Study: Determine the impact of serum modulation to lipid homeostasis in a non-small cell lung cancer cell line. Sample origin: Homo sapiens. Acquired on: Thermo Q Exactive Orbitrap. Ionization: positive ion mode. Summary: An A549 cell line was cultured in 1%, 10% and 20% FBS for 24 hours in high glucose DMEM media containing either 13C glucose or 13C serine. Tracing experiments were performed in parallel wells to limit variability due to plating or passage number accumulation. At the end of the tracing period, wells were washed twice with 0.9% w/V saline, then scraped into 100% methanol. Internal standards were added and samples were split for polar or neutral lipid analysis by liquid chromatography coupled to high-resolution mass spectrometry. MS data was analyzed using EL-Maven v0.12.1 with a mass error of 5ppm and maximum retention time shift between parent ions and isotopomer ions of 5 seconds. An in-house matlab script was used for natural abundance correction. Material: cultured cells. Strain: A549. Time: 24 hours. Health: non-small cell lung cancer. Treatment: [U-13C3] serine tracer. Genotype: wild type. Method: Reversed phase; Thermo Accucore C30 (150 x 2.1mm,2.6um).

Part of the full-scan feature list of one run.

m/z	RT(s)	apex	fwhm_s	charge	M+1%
568.534	1175	1.5e6	6	1	37
332.321	1175	1.0e6	5	1	17
840.648	1176	4.9e6	18	-	-
760.622	1176	2.1e6	16	1	45
777.621	1176	9.2e5	23	1	28
798.638	1178	1.8e6	29	-	-
780.592	1180	3.0e6	6	1	44
866.664	1180	2.1e6	17	1	46
829.681	1182	9.0e5	10	1	62
565.568	1182	8.2e6	9	1	39
799.670	1183	5.6e6	10	1	49
828.649	1187	1.4e6	13	1	47
802.633	1189	4.7e6	15	1	43
906.261	1190	2.6e7	6	1	89
704.559	1190	1.3e6	6	1	41
803.664	1190	1.2e6	11	1	54
730.575	1191	1.4e7	7	1	45
752.557	1191	2.1e6	6	1	41
773.653	1192	9.8e5	11	-	-
655.604	1194	1.1e7	5	1	43
660.559	1194	3.9e6	6	1	38
772.622	1194	1.2e7	16	1	48
586.541	1195	9.3e6	6	1	40
591.496	1195	3.7e6	6	1	35
612.557	1196	1.7e7	6	1	41
313.274	1196	3.4e6	6	1	19
577.519	1196	3.0e6	6	1	38
551.504	1196	2.4e6	5	1	35
339.289	1196	2.3e6	6	1	22
780.591	1196	1.7e6	8	1	49
617.512	1196	6.0e6	6	1	40
638.573	1196	5.7e6	6	1	43
643.527	1196	1.6e6	6	1	36
800.661	1197	1.2e6	5	1	46
822.637	1197	9.4e5	10	1	49
662.572	1198	1.2e6	5	1	45
829.679	1199	1.6e6	8	1	49
649.623	1200	2.9e6	5	1	38
848.652	1200	1.2e6	16	1	56
627.641	1200	8.7e6	6	1	42
609.631	1200	3.9e6	5	1	37
748.621	1202	1.0e7	12	1	47
813.685	1203	1.1e8	10	1	59
774.637	1203	1.6e7	12	1	47
835.666	1203	9.1e6	10	1	59
822.740	1203	8.8e6	9	1	46
810.684	1203	1.5e6	5	1	54
681.619	1205	4.1e6	5	1	42
686.573	1205	1.1e6	6	1	45
826.675	1206	1.2e6	5	1	49
548.504	1207	2.7e6	6	1	36
824.651	1207	1.4e6	15	1	51
842.663	1208	7.1e6	14	1	46
774.603	1208	1.6e6	10	1	48
646.613	1208	1.2e6	6	1	48
850.667	1209	1.1e6	13	-	-
980.279	1209	2.3e7	6	1	96
787.670	1211	2.9e7	12	1	56
892.679	1211	1.3e6	12	1	54
816.649	1212	1.2e7	16	1	50
790.633	1212	4.6e6	12	1	43
809.652	1212	2.1e6	10	1	56
839.699	1212	1.2e6	10	1	50
631.604	1218	1.3e7	5	1	43
636.559	1218	5.4e6	6	1	38
596.566	1218	2.0e6	5	1	36
868.679	1218	1.6e6	22	1	50
344.321	1218	1.3e6	5	1	19
332.321	1218	1.2e6	5	1	16
817.706	1221	4.2e6	9	1	31
593.599	1227	8.0e6	7	1	41
827.701	1227	1.4e6	11	-	-
1054.300	1228	1.9e7	6	1	105
791.692	1229	1.3e6	10	1	36
647.459	1231	9.5e5	5	1	40
508.546	1233	2.0e6	5	1	33
833.702	1236	1.5e6	10	1	34
803.692	1236	3.0e6	11	-	-
666.603	1237	9.3e5	6	1	46
828.694	1238	1.1e7	6	1	59
850.674	1238	2.4e6	5	1	56
801.686	1238	5.9e6	11	1	52
810.682	1238	1.3e6	6	1	53
804.695	1238	1.0e6	11	1	24
555.535	1239	1.2e6	6	1	32
614.572	1239	9.9e6	6	1	42
640.588	1239	7.1e6	6	1	42
619.527	1239	3.5e6	6	1	37
579.534	1239	2.4e6	6	1	38
645.543	1239	2.3e6	6	1	36
341.305	1239	1.7e6	5	1	20
313.273	1239	1.4e6	6	1	19
605.551	1239	9.6e5	6	1	40
655.673	1241	1.4e7	6	1	45
637.663	1241	5.6e6	5	1	39
677.655	1241	4.2e6	6	1	39
654.666	1241	8.7e5	5	-	-
648.629	1242	4.7e6	6	1	58
630.619	1242	1.7e6	5	1	52
670.611	1243	1.4e6	6	1	54
1128.318	1243	1.6e7	5	1	110
812.699	1248	3.3e6	5	1	47
834.680	1248	9.2e5	6	1	58
622.613	1249	1.1e6	7	1	52
841.716	1250	3.3e6	11	1	54
802.669	1255	1.1e6	12	1	46
870.695	1255	6.2e6	12	1	48
844.679	1255	4.0e6	13	1	46
838.685	1256	2.3e6	10	-	-
920.710	1256	1.2e6	11	1	60
896.710	1256	9.1e5	17	1	55
815.701	1256	5.1e7	11	1	60
839.688	1256	2.3e6	10	1	40
648.628	1257	2.3e6	6	1	45
837.682	1257	4.1e6	10	-	-
1202.335	1258	1.6e7	6	1	116
666.640	1268	1.3e6	5	1	60
1277.356	1271	1.6e7	5	1	108
1276.355	1271	1.2e7	5	-	-
536.577	1273	2.0e6	5	1	36
565.605	1278	3.1e6	5	1	35
642.604	1278	2.4e6	6	1	39
647.559	1278	8.9e5	6	1	43
1351.375	1283	1.3e7	6	1	112
1350.374	1283	9.3e6	5	-	-
652.651	1287	9.6e6	5	1	39
650.645	1287	8.2e6	5	1	66
634.641	1287	3.6e6	5	1	33
674.633	1287	3.2e6	5	1	34
632.634	1287	3.1e6	5	1	62
672.627	1287	2.7e6	5	1	60
732.617	1292	1.0e6	6	1	41
699.596	1293	2.9e7	7	1	47
721.577	1293	5.4e6	7	1	47
898.727	1299	1.8e6	19	1	48
872.711	1309	2.1e6	26	1	49
584.561	1311	1.8e6	6	1	35
940.739	1314	1.0e6	6	1	66
966.755	1315	1.8e6	8	1	65
882.734	1319	5.2e6	5	1	56
942.755	1328	1.6e6	7	1	62
731.692	1330	1.0e7	6	1	48
736.647	1330	1.2e6	6	1	47
969.774	1331	1.2e6	15	-	-
512.472	1331	1.1e6	5	1	28
757.708	1331	2.1e7	6	1	50
762.662	1331	2.8e6	5	1	42
866.724	1332	2.7e6	8	1	55
840.708	1332	1.1e6	5	1	56
892.740	1336	2.3e6	11	1	59
968.771	1336	1.7e6	15	-	-
942.755	1339	8.8e5	6	-	-
994.786	1349	9.2e6	6	1	70
968.771	1351	1.0e7	6	1	69
918.755	1352	1.3e6	22	1	58
792.708	1353	1.2e6	13	1	48
740.676	1353	1.1e6	9	1	52
612.592	1354	8.8e5	7	1	42
944.770	1363	5.0e6	6	1	62
996.801	1364	1.0e7	6	1	68
970.785	1364	1.4e7	7	1	68
975.740	1365	1.0e6	7	1	68
785.738	1366	2.8e7	6	1	52
790.693	1366	3.1e6	6	1	49
900.741	1366	1.3e6	28	1	67
540.503	1366	1.2e6	6	1	34
784.732	1366	9.0e5	6	-	-
925.724	1367	1.6e6	13	1	69
920.769	1368	2.1e7	13	1	66
894.754	1369	3.0e7	9	1	61
880.717	1369	1.2e7	6	1	64
899.709	1369	2.3e6	9	1	64
885.672	1369	1.1e6	6	1	70
868.738	1370	1.2e7	6	1	61
863.691	1370	1.1e6	6	1	64
873.693	1370	1.1e6	6	1	58
1022.816	1372	4.3e6	6	1	72
996.801	1374	8.9e6	6	1	69
946.785	1374	8.5e6	13	1	66
796.738	1376	1.0e6	6	1	50
844.738	1383	1.9e6	8	1	55
896.770	1384	1.6e7	17	1	62
901.724	1384	1.4e6	9	1	68
870.754	1385	1.0e7	8	1	60
875.709	1385	9.8e5	7	1	60
934.785	1386	3.2e6	8	1	65
908.770	1387	4.6e6	7	1	57
820.738	1389	1.3e7	13	1	55
998.816	1389	1.1e7	6	1	67
794.723	1389	9.6e6	9	1	56
825.693	1389	1.2e6	14	1	54
799.678	1389	9.2e5	10	1	50
882.754	1389	1.1e6	6	1	64
972.801	1391	9.1e6	7	1	68
923.789	1392	9.7e6	17	1	33
768.707	1392	3.7e6	6	1	47
927.740	1392	1.3e6	17	-	-
846.754	1394	8.7e6	17	1	54
1024.832	1397	2.6e6	12	1	73
1050.846	1403	1.2e6	7	1	72
910.785	1404	2.8e6	9	1	61
972.800	1404	3.4e6	6	1	69
884.769	1404	1.1e6	13	1	66
953.755	1405	3.8e6	6	1	67
1001.834	1405	2.9e6	7	-	-
948.800	1405	5.6e7	7	1	69
969.728	1405	1.2e6	6	1	60
974.815	1406	8.1e6	11	1	63
922.785	1407	1.0e8	7	1	65
927.739	1407	7.0e6	7	1	60
943.713	1407	2.0e6	7	1	69
700.625	1408	1.1e6	6	1	44
834.753	1409	3.6e6	11	1	56
808.738	1409	2.4e6	9	1	55
860.769	1409	2.0e6	17	1	61
540.503	1409	1.2e6	6	1	35
896.769	1410	4.4e7	6	1	64
813.769	1410	3.5e7	6	1	55
818.724	1410	2.8e6	7	1	49
812.763	1410	1.1e6	6	-	-
872.769	1411	7.7e6	19	1	60
901.724	1411	2.9e6	6	1	61
782.722	1411	1.1e6	7	1	56
1026.847	1413	2.3e6	16	1	70
1000.832	1415	4.3e6	12	-	-
929.755	1423	4.3e6	7	1	64
945.729	1423	1.2e6	7	1	70
924.800	1424	6.0e7	7	1	65
872.769	1424	8.6e6	6	1	58
962.815	1424	1.8e6	11	1	63
886.784	1424	1.7e6	20	1	56
898.785	1424	3.0e7	10	1	64
903.740	1425	2.2e6	10	1	61
848.769	1428	6.3e7	12	1	59
869.698	1428	9.6e5	12	1	70
853.724	1428	4.9e6	12	1	55
936.800	1429	4.0e6	7	1	63
549.487	1429	1.4e6	10	1	38
976.831	1430	1.5e7	9	1	66
827.709	1430	3.8e6	10	1	55
1052.862	1430	1.2e6	7	1	73
822.754	1431	5.0e7	10	1	58
577.518	1431	1.1e6	11	-	-
912.800	1431	2.0e6	14	1	70
910.784	1431	1.6e6	6	1	70
950.816	1432	3.6e7	7	1	67
955.771	1432	2.1e6	9	1	70
796.738	1433	1.6e7	6	1	53
801.693	1433	1.2e6	7	1	58
874.784	1434	3.0e7	17	1	59
877.794	1434	1.0e6	15	-	-
876.791	1435	5.4e6	17	-	-
879.740	1435	2.2e6	18	1	61
1002.847	1436	2.6e6	24	1	69
893.833	1445	1.6e7	6	1	60
938.816	1445	2.4e6	22	1	65
888.801	1447	5.5e6	15	1	56
1028.863	1447	1.4e6	18	1	71
862.785	1449	1.3e7	9	1	60
846.756	1449	3.0e6	6	1	51
867.741	1449	1.1e6	9	1	57
841.801	1450	3.6e7	7	1	56
840.795	1450	1.2e6	6	-	-
950.816	1450	4.1e7	7	1	68
955.771	1450	2.3e6	7	1	75
371.101	1450	1.1e6	932	-	-
919.848	1451	1.1e7	6	1	61
836.770	1451	9.1e6	7	1	54
931.771	1452	2.0e6	8	1	58
926.815	1453	3.7e7	7	1	56
924.801	1453	3.2e7	7	1	66
929.755	1453	1.9e6	6	1	75
905.756	1453	1.3e6	9	1	62
964.831	1453	1.3e6	24	1	71
900.801	1454	1.9e7	9	1	61
810.754	1454	2.9e6	7	1	50
867.817	1455	2.4e7	7	1	59
872.772	1455	2.3e6	7	1	54
1004.863	1464	3.7e6	16	-	-
1006.869	1465	9.7e5	17	-	-
914.816	1465	3.7e6	7	1	58
907.771	1466	4.0e6	7	1	60
957.787	1466	1.6e6	14	1	65
902.816	1467	5.2e7	10	1	62
952.832	1467	2.3e7	13	1	68
881.755	1469	1.0e7	8	1	63
900.800	1469	9.1e6	7	1	63
392.191	1469	5.8e6	970	-	-
1005.866	1469	2.4e6	17	-	-
816.422	1469	2.2e6	815	-	-
603.534	1469	2.1e6	8	1	40
876.801	1470	1.7e8	8	1	62
926.816	1470	2.4e7	10	1	64
897.729	1470	2.2e6	8	1	58
568.296	1473	8.3e7	1113	-	-
577.518	1473	5.0e6	8	1	39
850.785	1473	1.4e8	7	1	60
908.804	1473	2.1e6	8	1	62
940.831	1473	1.9e6	19	1	60
855.740	1474	9.3e6	8	1	53
871.714	1474	1.8e6	7	1	70
1030.878	1475	8.7e5	21	1	81
978.847	1476	1.2e7	9	1	70
551.503	1476	2.2e6	9	1	35
824.770	1477	3.9e7	7	1	57
829.725	1478	3.1e6	7	1	53
882.789	1478	1.9e6	7	1	69
688.602	1481	7.1e6	7	1	48
369.351	1481	2.0e6	8	1	27
928.833	1487	1.1e7	9	1	63
838.786	1488	1.5e6	8	-	-
916.833	1489	2.3e6	11	1	61
947.880	1492	3.6e6	6	1	55
890.818	1493	1.0e7	9	1	56
884.806	1496	1.0e6	7	1	58
714.619	1496	7.3e7	7	1	55
369.351	1496	1.6e7	7	1	29
864.802	1496	1.0e7	8	1	58
719.573	1496	7.5e6	8	1	48
978.848	1496	2.8e6	9	1	66
954.848	1497	1.1e7	9	1	66
735.547	1497	1.4e6	8	1	47
952.833	1500	2.5e6	7	1	64
838.786	1502	2.7e6	8	1	54
980.864	1506	4.4e6	27	1	60
930.849	1511	1.3e7	12	1	66
1006.880	1511	2.8e6	13	1	70
942.848	1512	1.3e6	9	1	69
664.603	1513	2.1e6	10	1	40
904.833	1516	6.6e7	9	1	64
909.787	1516	6.0e6	7	1	55
928.832	1516	2.3e6	7	1	60
925.761	1516	1.1e6	8	1	64
1032.895	1516	9.8e5	20	1	76
907.842	1517	2.7e6	8	1	14
569.299	1519	2.4e7	983	-	-
605.550	1519	1.4e6	10	1	39
640.317	1520	5.2e6	983	1	28
878.817	1520	9.9e7	8	1	62
690.618	1520	2.8e7	7	1	52
369.351	1520	9.6e6	12	1	30
883.771	1520	7.3e6	8	1	56
695.572	1520	2.0e6	7	1	51
899.745	1520	1.4e6	8	1	58
577.518	1520	8.9e5	7	1	46
1363.201	1521	1.1e6	5	1	111
514.286	1524	2.6e6	980	-	-
579.534	1524	1.2e6	9	1	47
320.170	1524	1.3e7	981	-	-
852.801	1525	3.7e7	7	1	60
857.756	1525	2.6e6	8	1	61
716.634	1525	2.5e7	8	1	55
721.588	1527	2.4e6	8	1	51
910.821	1527	1.0e6	8	1	64
956.864	1533	3.0e6	25	1	60
742.650	1535	1.7e7	8	1	57
747.605	1535	1.9e6	7	1	48
1032.896	1535	1.8e6	9	1	78
1006.880	1538	1.5e6	13	1	66
918.850	1539	2.3e6	11	1	59
862.824	1544	1.7e6	7	1	54
892.835	1545	4.9e6	7	1	49
982.880	1545	1.5e6	31	1	61
647.647	1548	2.7e6	6	1	38
836.807	1549	3.2e6	8	1	54
866.817	1549	1.5e6	7	1	57
645.558	1551	9.3e5	8	1	48
1263.172	1551	1.8e6	6	1	100
640.603	1552	7.6e6	8	1	48
1034.911	1554	1.3e6	12	1	65
1289.186	1554	1.2e6	6	1	94
1008.895	1555	1.3e6	26	1	70
369.351	1555	8.7e6	23	1	31
810.791	1556	1.5e6	7	1	53
666.619	1556	1.5e7	8	1	50
671.573	1556	1.4e6	8	1	43
699.678	1559	6.8e6	8	1	49
958.880	1559	3.8e6	16	1	60
376.395	1559	2.2e6	12	1	25
692.634	1561	7.4e6	15	1	49
932.865	1563	1.1e7	12	1	63
725.693	1563	3.7e6	7	1	50
718.650	1566	1.3e7	8	1	54
723.604	1566	1.3e6	8	1	53
984.895	1568	1.3e6	22	1	61
911.803	1569	1.8e6	8	1	55
906.849	1570	2.2e7	9	1	64
880.833	1576	1.3e7	8	1	60
885.788	1576	9.4e5	8	1	64
654.619	1580	2.8e6	7	1	38
744.666	1581	6.0e6	13	1	53
1060.927	1583	2.0e6	8	1	80
770.681	1586	1.0e7	7	1	57
946.880	1587	1.1e6	9	1	57
1034.911	1597	1.8e6	9	1	68
864.838	1601	1.2e6	8	1	57
1062.941	1601	8.9e5	10	1	77
1008.895	1602	1.0e6	9	1	76
986.911	1606	4.4e6	12	1	67
675.677	1606	3.6e6	7	1	45
